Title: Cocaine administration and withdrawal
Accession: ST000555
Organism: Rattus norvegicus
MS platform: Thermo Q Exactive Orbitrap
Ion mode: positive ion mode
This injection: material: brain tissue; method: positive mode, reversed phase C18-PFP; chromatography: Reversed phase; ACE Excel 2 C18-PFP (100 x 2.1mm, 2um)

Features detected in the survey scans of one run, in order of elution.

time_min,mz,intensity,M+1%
0.52,252.1,2.8e4,-
0.52,250.0,5.7e4,-
0.52,308.2,4.9e4,-
0.52,304.0,4.0e4,-
0.52,263.8,3.1e4,-
0.52,388.7,2.9e4,-
0.53,248.9,7.1e4,-
0.53,332.7,4.4e4,-
0.53,505.8,3.6e4,-
0.53,477.7,3.1e4,-
0.53,404.8,3.0e4,-
0.54,194.8,9.1e4,-
0.54,233.9,8.7e4,-
0.54,305.6,5.5e4,-
0.54,262.8,4.8e4,-
0.54,120.2,4.8e4,-
0.54,638.8,4.6e4,-
0.54,217.0,4.4e4,-
0.54,473.9,4.2e4,-
0.54,416.2,4.1e4,-
0.54,471.2,3.5e4,-
0.54,595.4,3.5e4,-
0.54,518.0,3.5e4,-
0.54,515.4,3.2e4,-
0.54,430.0,3.2e4,-
0.54,434.0,3.1e4,-
0.54,585.7,3.0e4,-
0.54,424.2,3.0e4,-
0.54,581.1,2.9e4,-
0.54,550.1,2.9e4,-
0.54,256.0,2.8e4,-
0.54,543.0,2.8e4,-
0.55,400.4,9.6e4,-
0.55,162.2,5.9e4,-
0.55,177.0,5.3e4,-
0.55,517.0,4.7e4,-
0.55,286.6,4.0e4,-
0.55,487.8,3.6e4,-
0.55,473.4,3.5e4,-
0.55,423.7,3.4e4,-
0.55,252.5,3.3e4,-
0.55,86.3,3.3e4,-
0.55,596.4,3.2e4,-
0.55,601.0,3.1e4,-
0.55,643.5,2.9e4,-
0.55,190.1,2.8e4,-
0.55,304.5,1.0e5,-
0.55,402.5,7.3e4,-
0.55,247.9,5.5e4,-
0.55,415.0,4.0e4,-
0.55,444.9,3.9e4,-
0.55,403.6,3.8e4,-
0.55,594.3,3.1e4,-
0.55,380.4,3.0e4,-
0.55,204.2,3.0e4,-
0.56,251.1,1.1e5,-
0.56,184.3,6.2e4,-
0.56,161.1,6.2e4,-
0.56,306.7,5.2e4,-
0.56,428.2,4.3e4,-
0.56,414.1,4.0e4,-
0.56,544.5,3.6e4,-
0.57,265.1,6.7e4,22
0.57,303.0,4.2e4,-
0.57,333.8,3.8e4,-
0.57,619.1,3.5e4,-
0.57,480.0,3.3e4,-
0.57,543.3,3.1e4,-
0.57,231.1,3.1e4,-
0.57,633.5,3.0e4,-
0.57,500.0,2.9e4,-
0.57,657.9,2.8e4,-
0.57,215.2,9.4e4,-
0.57,173.0,4.7e4,-
0.57,309.3,3.5e4,-
0.57,556.8,3.0e4,-
0.57,321.0,2.8e4,-
0.58,236.9,4.5e4,-
0.58,488.9,3.3e4,-
0.58,608.8,3.1e4,-
0.58,572.6,3.1e4,-
0.58,567.2,3.1e4,-
0.60,97.1,7.2e4,-
0.60,81.2,6.7e4,-
0.60,159.0,6.6e4,-
0.60,428.7,4.0e4,-
0.60,598.4,3.7e4,-
0.60,627.0,3.3e4,-
0.60,840.6,3.3e4,-
0.60,930.9,3.2e4,-
0.60,662.0,3.1e4,-
0.60,307.0,2.9e4,-
0.60,761.3,2.9e4,-
0.60,227.1,2.8e4,-
0.60,171.0,8.5e4,-
0.60,630.8,8.4e4,-
0.60,746.5,6.8e4,-
0.60,80.2,6.2e4,-
0.60,698.6,6.0e4,-
0.60,587.7,5.2e4,-
